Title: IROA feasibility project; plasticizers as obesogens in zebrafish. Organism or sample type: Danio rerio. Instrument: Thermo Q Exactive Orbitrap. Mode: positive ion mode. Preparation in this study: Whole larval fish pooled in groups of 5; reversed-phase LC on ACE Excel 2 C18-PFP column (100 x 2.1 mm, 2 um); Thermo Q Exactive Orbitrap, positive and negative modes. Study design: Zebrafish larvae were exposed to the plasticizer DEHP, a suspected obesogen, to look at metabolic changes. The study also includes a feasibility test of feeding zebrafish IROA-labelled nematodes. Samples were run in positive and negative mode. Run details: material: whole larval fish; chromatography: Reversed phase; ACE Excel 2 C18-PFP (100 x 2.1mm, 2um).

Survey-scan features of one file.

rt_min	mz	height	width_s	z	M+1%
11.18	171.138	8.7e4	4	1	14
11.18	149.521	6.0e4	2	-	-
11.19	172.169	3.3e5	2	1	12
11.19	318.130	2.5e5	2	1	18
11.19	178.035	1.1e5	2	-	-
11.19	312.142	6.9e4	2	1	16
11.19	157.122	5.6e4	8	-	-
11.19	179.070	5.0e4	2	-	-
11.20	293.171	1.0e5	3	1	21
11.20	120.055	5.0e4	43	-	-
11.20	160.034	4.6e4	2	-	-
11.20	89.507	1.3e5	4	-	-
11.20	369.189	9.8e4	2	1	19
11.20	341.157	7.0e4	3	-	-
11.22	83.517	5.8e4	2	-	-
11.22	301.200	5.2e4	3	-	-
11.23	155.106	1.3e5	4	1	14
11.23	90.548	5.6e4	7	-	-
11.25	102.062	7.7e4	2	-	-
11.25	73.532	5.6e4	2	-	-
11.27	168.086	7.2e4	3	2	18
11.28	215.163	3.1e5	3	1	12
11.28	237.145	3.0e5	3	1	13
11.28	197.153	1.4e5	3	1	14
11.29	83.517	6.0e4	7	-	-
11.29	90.507	4.8e4	2	-	-
11.30	166.097	2.2e5	83	-	-
11.30	178.035	9.4e4	2	-	-
11.30	73.532	5.9e4	8	-	-
11.30	149.521	4.8e4	2	-	-
11.30	82.022	1.5e5	8	-	-
11.30	312.141	6.4e4	2	-	-
11.31	201.112	5.3e4	4	-	-
11.32	90.507	5.0e4	1	-	-
11.33	89.507	1.2e5	2	-	-
11.35	223.096	7.0e4	2	-	-
11.35	90.507	5.2e4	1	-	-
11.36	169.122	8.4e4	3	1	14
11.37	281.171	5.9e4	5	-	-
11.37	266.152	8.1e4	11	-	-
